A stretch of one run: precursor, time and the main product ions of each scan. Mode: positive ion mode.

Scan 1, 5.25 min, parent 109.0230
BEGIN PEAKS
- 86.0071 | 100;
- 77.0019 | 13;
- 95.0123 | 9;
- 74.9984 | 7;
- 88.0048 | 6;
- 98.0140 | 5;
- 89.0027 | 4;
- 79.0186 | 4;
- 84.0036 | 4;
- 71.9409 | 3;
- 97.0101 | 3;
- 70.0134 | 2;
- 70.9426 | 2
END PEAKS

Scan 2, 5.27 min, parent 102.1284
BEGIN PEAKS
- 102.1283 | 100;
- 56.9656 | 53;
- 79.0186 | 50;
- 88.0238 | 25;
- 70.0133 | 12;
- 74.0972 | 11;
- 58.0659 | 3;
- 61.0405 | 2;
- 72.0815 | 1;
- 85.0290 | 1
END PEAKS

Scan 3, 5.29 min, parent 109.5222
BEGIN PEAKS
- 87.0047 | 100;
- 77.9995 | 17;
- 96.0099 | 7;
- 86.0071 | 2
END PEAKS

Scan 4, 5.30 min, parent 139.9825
BEGIN PEAKS
- 116.9665 | 100;
- 139.9824 | 84;
- 80.9458 | 15;
- 98.9562 | 6;
- 98.9848 | 4
END PEAKS

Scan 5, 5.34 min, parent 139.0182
BEGIN PEAKS
- 56.9656 | 100;
- 115.9705 | 25;
- 97.9920 | 12;
- 121.0401 | 8;
- 113.9642 | 5;
- 116.0023 | 5;
- 79.9495 | 4;
- 111.0445 | 3;
- 131.9746 | 3;
- 72.9379 | 3;
- 98.0972 | 3;
- 97.0766 | 2
END PEAKS

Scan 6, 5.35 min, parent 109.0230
BEGIN PEAKS
- 86.0071 | 100;
- 77.0019 | 15;
- 74.9984 | 9;
- 95.0124 | 9;
- 88.0050 | 7;
- 79.0186 | 4;
- 89.0027 | 4;
- 71.9410 | 3;
- 98.0144 | 3;
- 97.0101 | 3;
- 84.0035 | 2
END PEAKS

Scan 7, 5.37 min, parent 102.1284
BEGIN PEAKS
- 102.1283 | 100;
- 56.9656 | 55;
- 79.0186 | 53;
- 88.0238 | 26;
- 70.0134 | 12;
- 74.0972 | 12;
- 58.0661 | 3;
- 61.0405 | 3;
- 61.0081 | 2;
- 72.0817 | 1
END PEAKS

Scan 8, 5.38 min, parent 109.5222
BEGIN PEAKS
- 87.0047 | 100;
- 77.9994 | 17;
- 96.0099 | 7;
- 86.0070 | 2
END PEAKS

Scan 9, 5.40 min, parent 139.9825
BEGIN PEAKS
- 116.9665 | 100;
- 139.9824 | 79;
- 80.9458 | 13;
- 98.9563 | 6;
- 98.9849 | 4;
- 56.9657 | 2
END PEAKS

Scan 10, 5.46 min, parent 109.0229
BEGIN PEAKS
- 86.0071 | 100;
- 77.0018 | 13;
- 95.0124 | 9;
- 74.9983 | 9;
- 88.0050 | 8;
- 98.0144 | 5;
- 79.0187 | 4;
- 89.0027 | 3;
- 65.9931 | 3;
- 97.0102 | 3;
- 71.9409 | 3;
- 70.9426 | 2
END PEAKS

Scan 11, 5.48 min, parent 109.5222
BEGIN PEAKS
- 87.0047 | 100;
- 77.9994 | 17;
- 96.0099 | 8;
- 86.0070 | 2
END PEAKS

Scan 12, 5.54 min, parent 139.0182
BEGIN PEAKS
- 56.9657 | 100;
- 115.9705 | 24;
- 97.9919 | 13;
- 121.0400 | 9;
- 113.9640 | 7;
- 79.9496 | 5;
- 116.0022 | 5;
- 131.9747 | 3;
- 111.0922 | 2;
- 93.0705 | 2;
- 97.0765 | 2
END PEAKS

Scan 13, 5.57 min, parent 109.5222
BEGIN PEAKS
- 87.0047 | 100;
- 77.9994 | 16;
- 96.0099 | 7
END PEAKS

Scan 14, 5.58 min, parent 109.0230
BEGIN PEAKS
- 86.0070 | 100;
- 77.0018 | 15;
- 74.9984 | 12;
- 95.0123 | 8;
- 88.0049 | 7;
- 98.0143 | 6;
- 89.0026 | 4;
- 79.0186 | 4;
- 71.9410 | 3;
- 84.0036 | 3;
- 98.0078 | 3;
- 65.9932 | 2;
- 70.9426 | 2
END PEAKS

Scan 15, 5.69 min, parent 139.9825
BEGIN PEAKS
- 116.9665 | 100;
- 139.9824 | 80;
- 80.9458 | 14;
- 98.9562 | 7;
- 98.9847 | 4;
- 74.0972 | 2;
- 56.9655 | 2
END PEAKS

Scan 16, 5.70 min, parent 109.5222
BEGIN PEAKS
- 87.0047 | 100;
- 77.9995 | 17;
- 96.0099 | 8;
- 86.0071 | 2
END PEAKS

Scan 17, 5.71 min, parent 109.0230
BEGIN PEAKS
- 86.0071 | 100;
- 77.0019 | 14;
- 74.9984 | 11;
- 95.0124 | 9;
- 88.0050 | 5;
- 79.0186 | 5;
- 98.0144 | 5;
- 89.0027 | 4;
- 71.9410 | 3;
- 98.0078 | 3;
- 65.9932 | 3;
- 97.0101 | 2;
- 84.0036 | 2
END PEAKS

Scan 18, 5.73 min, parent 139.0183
BEGIN PEAKS
- 56.9657 | 100;
- 115.9706 | 24;
- 97.9919 | 11;
- 121.0402 | 8;
- 113.9642 | 7;
- 116.0024 | 6;
- 79.9497 | 3;
- 111.0922 | 3;
- 97.0768 | 2
END PEAKS

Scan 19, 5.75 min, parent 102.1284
BEGIN PEAKS
- 102.1283 | 100;
- 56.9656 | 68;
- 79.0186 | 66;
- 88.0238 | 29;
- 70.0134 | 17;
- 74.0972 | 12;
- 58.0660 | 3;
- 61.0405 | 3;
- 72.0815 | 2;
- 85.0293 | 1
END PEAKS

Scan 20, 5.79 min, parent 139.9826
BEGIN PEAKS
- 116.9666 | 100;
- 139.9825 | 78;
- 80.9458 | 14;
- 98.9560 | 5;
- 98.9848 | 4;
- 74.0972 | 2
END PEAKS

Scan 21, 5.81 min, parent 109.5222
BEGIN PEAKS
- 87.0047 | 100;
- 77.9995 | 15;
- 96.0099 | 8;
- 86.0071 | 2
END PEAKS

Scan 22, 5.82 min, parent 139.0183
BEGIN PEAKS
- 56.9656 | 100;
- 115.9705 | 21;
- 97.9920 | 15;
- 121.0402 | 8;
- 113.9640 | 7;
- 116.0022 | 5;
- 79.9495 | 3;
- 131.9744 | 3;
- 98.0970 | 3;
- 111.0922 | 2;
- 72.9379 | 2
END PEAKS

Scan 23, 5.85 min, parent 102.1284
BEGIN PEAKS
- 102.1283 | 100;
- 56.9656 | 60;
- 79.0186 | 52;
- 88.0238 | 25;
- 70.0133 | 14;
- 74.0972 | 11;
- 58.0660 | 4;
- 61.0405 | 3;
- 72.0815 | 2
END PEAKS

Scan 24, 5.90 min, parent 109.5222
BEGIN PEAKS
- 87.0047 | 100;
- 77.9995 | 16;
- 96.0099 | 7;
- 86.0071 | 2
END PEAKS

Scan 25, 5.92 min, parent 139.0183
BEGIN PEAKS
- 56.9656 | 100;
- 115.9705 | 23;
- 97.9920 | 12;
- 121.0399 | 8;
- 113.9643 | 6;
- 116.0023 | 6;
- 79.9495 | 3;
- 98.0969 | 3;
- 131.9748 | 2;
- 111.0445 | 2
END PEAKS

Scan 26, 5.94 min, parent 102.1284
BEGIN PEAKS
- 102.1283 | 100;
- 56.9656 | 66;
- 79.0186 | 65;
- 88.0238 | 31;
- 70.0133 | 16;
- 74.0972 | 10;
- 61.0405 | 4;
- 58.0660 | 3;
- 72.0815 | 2
END PEAKS

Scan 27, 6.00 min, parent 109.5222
BEGIN PEAKS
- 87.0047 | 100;
- 77.9995 | 17;
- 96.0100 | 7;
- 86.0071 | 3
END PEAKS

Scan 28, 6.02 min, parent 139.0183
BEGIN PEAKS
- 56.9657 | 100;
- 115.9705 | 21;
- 97.9920 | 12;
- 121.0401 | 10;
- 113.9642 | 7;
- 116.0025 | 5;
- 79.9496 | 3;
- 111.0447 | 3;
- 97.0766 | 3;
- 111.0923 | 2;
- 131.9745 | 2;
- 98.0970 | 2
END PEAKS

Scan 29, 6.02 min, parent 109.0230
BEGIN PEAKS
- 86.0071 | 100;
- 77.0019 | 13;
- 95.0123 | 8;
- 74.9984 | 7;
- 98.0144 | 4;
- 88.0047 | 4;
- 79.0186 | 3;
- 71.9408 | 3;
- 70.9426 | 2
END PEAKS

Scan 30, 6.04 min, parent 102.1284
BEGIN PEAKS
- 102.1283 | 100;
- 56.9656 | 68;
- 79.0186 | 67;
- 88.0239 | 29;
- 70.0133 | 15;
- 74.0972 | 11;
- 61.0405 | 4;
- 58.0660 | 3;
- 72.0816 | 2;
- 97.0292 | 2
END PEAKS

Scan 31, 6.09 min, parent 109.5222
BEGIN PEAKS
- 87.0047 | 100;
- 77.9995 | 17;
- 96.0099 | 8;
- 86.0070 | 2
END PEAKS

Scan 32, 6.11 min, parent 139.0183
BEGIN PEAKS
- 56.9657 | 100;
- 115.9705 | 23;
- 97.9920 | 11;
- 121.0403 | 10;
- 113.9641 | 6;
- 116.0023 | 5;
- 79.9497 | 4;
- 98.0969 | 2;
- 111.0923 | 2;
- 131.9749 | 2
END PEAKS

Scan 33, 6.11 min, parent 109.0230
BEGIN PEAKS
- 86.0071 | 100;
- 77.0019 | 11;
- 95.0123 | 11;
- 74.9984 | 8;
- 98.0140 | 6;
- 89.0027 | 4;
- 88.0049 | 4;
- 71.9411 | 3;
- 84.0036 | 3;
- 79.0187 | 2
END PEAKS

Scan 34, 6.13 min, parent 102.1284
BEGIN PEAKS
- 102.1284 | 100;
- 56.9657 | 60;
- 79.0186 | 57;
- 88.0239 | 27;
- 74.0972 | 12;
- 70.0134 | 12;
- 61.0405 | 4;
- 58.0660 | 3;
- 72.0816 | 1
END PEAKS

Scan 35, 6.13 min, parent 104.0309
BEGIN PEAKS
- 58.0660 | 100;
- 87.0447 | 61;
- 60.9585 | 38;
- 81.0151 | 33;
- 86.0608 | 26;
- 90.0203 | 18;
- 60.0816 | 16;
- 69.0343 | 11;
- 61.0405 | 6;
- 72.0099 | 5;
- 84.9604 | 4;
- 56.9656 | 4;
- 62.0607 | 3;
- 86.0971 | 2
END PEAKS

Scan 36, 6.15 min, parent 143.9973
BEGIN PEAKS
- 84.9604 | 100;
- 79.0186 | 31;
- 102.9709 | 17;
- 88.0239 | 15;
- 72.0816 | 9;
- 70.0133 | 7;
- 98.0608 | 6;
- 56.9656 | 5;
- 91.0286 | 4;
- 120.9811 | 4;
- 80.0167 | 4;
- 125.9872 | 2;
- 89.0220 | 2
END PEAKS

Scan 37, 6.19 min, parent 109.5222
BEGIN PEAKS
- 87.0047 | 100;
- 77.9995 | 17;
- 96.0100 | 7;
- 86.0071 | 3
END PEAKS

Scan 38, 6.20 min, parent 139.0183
BEGIN PEAKS
- 56.9656 | 100;
- 115.9705 | 21;
- 97.9920 | 13;
- 121.0401 | 9;
- 113.9641 | 6;
- 116.0024 | 5;
- 79.9496 | 2;
- 111.0919 | 2;
- 72.9378 | 2
END PEAKS

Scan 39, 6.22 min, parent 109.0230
BEGIN PEAKS
- 86.0071 | 100;
- 77.0018 | 16;
- 74.9984 | 12;
- 95.0123 | 10;
- 98.0138 | 4;
- 79.0186 | 4;
- 88.0048 | 4;
- 89.0029 | 2;
- 65.9933 | 2;
- 84.0035 | 2;
- 71.9411 | 2
END PEAKS

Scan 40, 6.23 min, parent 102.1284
BEGIN PEAKS
- 102.1283 | 100;
- 56.9657 | 70;
- 79.0186 | 66;
- 88.0238 | 38;
- 70.0134 | 17;
- 74.0972 | 11;
- 61.0405 | 5;
- 58.0660 | 3;
- 72.0816 | 2;
- 85.0290 | 1
END PEAKS

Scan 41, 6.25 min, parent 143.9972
BEGIN PEAKS
- 84.9604 | 100;
- 79.0186 | 32;
- 102.9709 | 16;
- 88.0238 | 13;
- 72.0816 | 9;
- 70.0134 | 8;
- 98.0607 | 6;
- 120.9813 | 4;
- 91.0284 | 4;
- 56.9656 | 4;
- 80.0166 | 4;
- 125.9867 | 3;
- 143.9970 | 3;
- 89.0217 | 2
END PEAKS

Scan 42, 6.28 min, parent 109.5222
BEGIN PEAKS
- 87.0047 | 100;
- 77.9995 | 16;
- 96.0100 | 7;
- 86.0071 | 2
END PEAKS

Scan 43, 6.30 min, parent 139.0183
BEGIN PEAKS
- 56.9657 | 100;
- 115.9705 | 20;
- 97.9920 | 12;
- 121.0401 | 8;
- 113.9641 | 5;
- 116.0022 | 5;
- 79.9496 | 4;
- 131.9747 | 3;
- 98.0971 | 3;
- 111.0924 | 3;
- 72.9380 | 3;
- 111.0448 | 2
END PEAKS

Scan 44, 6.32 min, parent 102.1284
BEGIN PEAKS
- 102.1283 | 100;
- 56.9656 | 72;
- 79.0186 | 61;
- 88.0238 | 29;
- 70.0133 | 13;
- 74.0972 | 9;
- 61.0405 | 4;
- 58.0660 | 3
END PEAKS

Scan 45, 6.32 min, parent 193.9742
BEGIN PEAKS
- 162.0551 | 100;
- 134.0603 | 96;
- 170.9725 | 87;
- 59.0500 | 62;
- 135.0443 | 51;
- 141.9703 | 27;
- 142.9786 | 24;
- 60.0533 | 24;
- 108.9616 | 22;
- 101.0599 | 21;
- 111.9688 | 19;
- 170.9582 | 19;
- 152.9484 | 18;
- 130.0170 | 16;
- 58.0659 | 13;
- 129.9792 | 6;
- 141.9799 | 5;
- 106.0655 | 5
END PEAKS

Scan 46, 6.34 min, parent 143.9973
BEGIN PEAKS
- 84.9604 | 100;
- 79.0186 | 34;
- 102.9709 | 15;
- 88.0238 | 15;
- 72.0816 | 10;
- 70.0133 | 8;
- 98.0607 | 7;
- 91.0284 | 6;
- 80.0166 | 5;
- 56.9657 | 4;
- 120.9812 | 3;
- 125.9865 | 2;
- 143.9972 | 2
END PEAKS

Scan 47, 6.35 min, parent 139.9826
BEGIN PEAKS
- 116.9665 | 100;
- 139.9824 | 78;
- 80.9458 | 14;
- 98.9560 | 6;
- 98.9847 | 5;
- 74.0972 | 3;
- 56.9656 | 3
END PEAKS

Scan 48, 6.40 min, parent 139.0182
BEGIN PEAKS
- 56.9656 | 100;
- 115.9705 | 21;
- 97.9920 | 14;
- 121.0400 | 10;
- 113.9641 | 7;
- 116.0025 | 4;
- 79.9495 | 4;
- 111.0445 | 3;
- 111.0921 | 2;
- 131.9746 | 2
END PEAKS

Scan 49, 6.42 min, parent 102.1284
BEGIN PEAKS
- 102.1283 | 100;
- 56.9657 | 68;
- 79.0186 | 68;
- 88.0239 | 32;
- 70.0133 | 16;
- 74.0972 | 10;
- 61.0405 | 4;
- 58.0659 | 3;
- 85.0292 | 2;
- 72.0816 | 2
END PEAKS

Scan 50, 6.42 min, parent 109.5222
BEGIN PEAKS
- 87.0047 | 100;
- 77.9995 | 16;
- 96.0100 | 8;
- 86.0071 | 2
END PEAKS

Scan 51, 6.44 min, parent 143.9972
BEGIN PEAKS
- 84.9604 | 100;
- 79.0186 | 39;
- 102.9708 | 16;
- 88.0238 | 14;
- 72.0816 | 8;
- 70.0133 | 7;
- 98.0607 | 6;
- 91.0286 | 5;
- 80.0165 | 5;
- 120.9812 | 4;
- 56.9656 | 4;
- 125.9866 | 2;
- 143.9970 | 2
END PEAKS

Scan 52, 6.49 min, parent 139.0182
BEGIN PEAKS
- 56.9657 | 100;
- 115.9705 | 22;
- 97.9919 | 13;
- 121.0401 | 10;
- 113.9643 | 6;
- 116.0023 | 3;
- 111.0444 | 3;
- 111.0922 | 3;
- 72.9379 | 3;
- 131.9748 | 3;
- 79.9495 | 2;
- 98.0970 | 2
END PEAKS

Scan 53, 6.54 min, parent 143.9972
BEGIN PEAKS
- 84.9604 | 100;
- 79.0186 | 37;
- 102.9708 | 16;
- 88.0238 | 16;
- 72.0815 | 10;
- 70.0134 | 8;
- 98.0606 | 8;
- 91.0282 | 5;
- 120.9811 | 5;
- 56.9656 | 5;
- 80.0167 | 4;
- 125.9869 | 3;
- 143.9970 | 3;
- 89.0217 | 2
END PEAKS

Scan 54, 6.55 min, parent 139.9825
BEGIN PEAKS
- 116.9666 | 100;
- 139.9825 | 79;
- 80.9458 | 15;
- 98.9562 | 6;
- 98.9848 | 5;
- 74.0972 | 3;
- 56.9656 | 3
END PEAKS

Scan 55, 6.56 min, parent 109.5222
BEGIN PEAKS
- 87.0047 | 100;
- 77.9995 | 16;
- 96.0100 | 7;
- 86.0071 | 3
END PEAKS

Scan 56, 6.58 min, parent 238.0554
BEGIN PEAKS
- 163.0393 | 100;
- 164.0710 | 48;
- 231.0179 | 28;
- 75.0448 | 11;
- 206.0340 | 9;
- 213.0073 | 9;
- 215.0388 | 9;
- 197.0286 | 6;
- 59.0501 | 6;
- 169.0174 | 6;
- 136.0761 | 6;
- 145.0287 | 4;
- 117.0918 | 4;
- 135.0441 | 2;
- 164.0425 | 2;
- 173.9784 | 2;
- 188.0230 | 2;
- 187.0280 | 2
END PEAKS

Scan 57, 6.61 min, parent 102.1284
BEGIN PEAKS
- 102.1283 | 100;
- 56.9656 | 73;
- 79.0186 | 65;
- 88.0238 | 32;
- 70.0133 | 17;
- 74.0972 | 12;
- 61.0405 | 4;
- 58.0660 | 3;
- 61.0081 | 2;
- 72.0815 | 2
END PEAKS

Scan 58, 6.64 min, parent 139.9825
BEGIN PEAKS
- 116.9665 | 100;
- 139.9824 | 80;
- 80.9457 | 14;
- 98.9561 | 7;
- 98.9848 | 5;
- 74.0971 | 3;
- 56.9656 | 3
END PEAKS

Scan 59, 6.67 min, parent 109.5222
BEGIN PEAKS
- 87.0047 | 100;
- 77.9994 | 16;
- 96.0099 | 7;
- 86.0071 | 2
END PEAKS

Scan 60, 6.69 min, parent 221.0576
BEGIN PEAKS
- 91.0548 | 100;
- 90.9772 | 49;
- 148.9771 | 16;
- 128.9510 | 10;
- 170.9964 | 7;
- 146.9611 | 6;
- 130.9666 | 6;
- 114.9715 | 3;
- 161.0957 | 2;
- 110.9763 | 2
END PEAKS

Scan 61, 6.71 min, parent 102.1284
BEGIN PEAKS
- 102.1283 | 100;
- 56.9656 | 69;
- 79.0186 | 65;
- 88.0238 | 31;
- 70.0133 | 17;
- 74.0972 | 11;
- 61.0404 | 4;
- 58.0659 | 3;
- 72.0815 | 2;
- 61.0082 | 2
END PEAKS

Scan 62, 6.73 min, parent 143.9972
BEGIN PEAKS
- 84.9604 | 100;
- 79.0186 | 42;
- 88.0238 | 15;
- 102.9708 | 15;
- 72.0815 | 9;
- 98.0607 | 7;
- 70.0133 | 7;
- 91.0285 | 6;
- 56.9656 | 5;
- 80.0165 | 5;
- 120.9812 | 4;
- 125.9867 | 3;
- 143.9971 | 2;
- 100.0335 | 2
END PEAKS

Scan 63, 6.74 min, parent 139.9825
BEGIN PEAKS
- 116.9665 | 100;
- 139.9824 | 81;
- 80.9458 | 14;
- 98.9563 | 6;
- 98.9847 | 4;
- 56.9656 | 3;
- 74.0972 | 2
END PEAKS

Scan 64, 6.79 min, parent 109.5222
BEGIN PEAKS
- 87.0047 | 100;
- 77.9995 | 16;
- 96.0100 | 7;
- 86.0071 | 2
END PEAKS

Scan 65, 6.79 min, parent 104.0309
BEGIN PEAKS
- 58.0660 | 100;
- 87.0447 | 54;
- 60.9585 | 43;
- 81.0150 | 40;
- 86.0607 | 21;
- 90.0202 | 16;
- 60.0816 | 14;
- 69.0343 | 10;
- 72.0098 | 7;
- 61.0404 | 6;
- 62.0609 | 4;
- 79.0185 | 4;
- 56.9657 | 2
END PEAKS

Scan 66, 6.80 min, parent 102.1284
BEGIN PEAKS
- 102.1283 | 100;
- 56.9656 | 66;
- 79.0186 | 62;
- 88.0238 | 27;
- 70.0133 | 14;
- 74.0972 | 11;
- 61.0404 | 6;
- 58.0659 | 3;
- 61.0082 | 2;
- 85.0289 | 1;
- 68.0123 | 1
END PEAKS

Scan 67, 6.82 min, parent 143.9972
BEGIN PEAKS
- 84.9604 | 100;
- 79.0186 | 40;
- 88.0238 | 15;
- 102.9708 | 15;
- 72.0815 | 8;
- 70.0133 | 8;
- 98.0607 | 6;
- 80.0166 | 6;
- 91.0286 | 6;
- 56.9656 | 5;
- 120.9813 | 3;
- 100.0340 | 2;
- 89.0216 | 2;
- 125.9863 | 2
END PEAKS

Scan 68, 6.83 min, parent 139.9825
BEGIN PEAKS
- 116.9665 | 100;
- 139.9824 | 76;
- 80.9458 | 15;
- 98.9561 | 7;
- 98.9846 | 4;
- 74.0972 | 3;
- 56.9656 | 2
END PEAKS

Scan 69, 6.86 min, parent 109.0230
BEGIN PEAKS
- 86.0071 | 100;
- 77.0018 | 14;
- 74.9984 | 11;
- 95.0122 | 6;
- 98.0143 | 4;
- 88.0052 | 3;
- 71.9411 | 3;
- 79.0186 | 2
END PEAKS

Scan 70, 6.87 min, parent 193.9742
BEGIN PEAKS
- 170.9734 | 100;
- 59.0500 | 66;
- 135.0443 | 48;
- 134.0604 | 42;
- 101.0603 | 40;
- 162.0555 | 32;
- 142.9782 | 31;
- 60.0533 | 30;
- 108.9616 | 24;
- 170.9586 | 24;
- 111.9687 | 22;
- 152.9487 | 20;
- 141.9709 | 19;
- 130.0171 | 16;
- 58.0660 | 13;
- 129.9791 | 6;
- 125.9643 | 4;
- 152.9736 | 4
END PEAKS

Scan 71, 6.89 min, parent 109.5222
BEGIN PEAKS
- 87.0047 | 100;
- 77.9994 | 16;
- 96.0099 | 8;
- 86.0070 | 2
END PEAKS

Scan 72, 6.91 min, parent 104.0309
BEGIN PEAKS
- 58.0660 | 100;
- 87.0447 | 44;
- 60.9585 | 40;
- 81.0150 | 37;
- 86.0607 | 19;
- 90.0202 | 15;
- 60.0816 | 13;
- 69.0343 | 9;
- 72.0097 | 9;
- 62.0609 | 4;
- 79.0185 | 4;
- 61.0403 | 4;
- 84.9604 | 2
END PEAKS

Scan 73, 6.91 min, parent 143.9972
BEGIN PEAKS
- 84.9604 | 100;
- 79.0186 | 37;
- 102.9708 | 17;
- 88.0238 | 17;
- 72.0815 | 9;
- 70.0133 | 7;
- 98.0607 | 5;
- 91.0285 | 5;
- 80.0166 | 5;
- 56.9656 | 5;
- 120.9811 | 4;
- 125.9868 | 3;
- 143.9972 | 2
END PEAKS

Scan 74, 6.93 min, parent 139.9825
BEGIN PEAKS
- 116.9666 | 100;
- 139.9825 | 82;
- 80.9458 | 15;
- 98.9561 | 7;
- 98.9848 | 5;
- 74.0973 | 4;
- 56.9657 | 2
END PEAKS

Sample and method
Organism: Piper betle
Acquired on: Q Exactive
Material: stem
Title: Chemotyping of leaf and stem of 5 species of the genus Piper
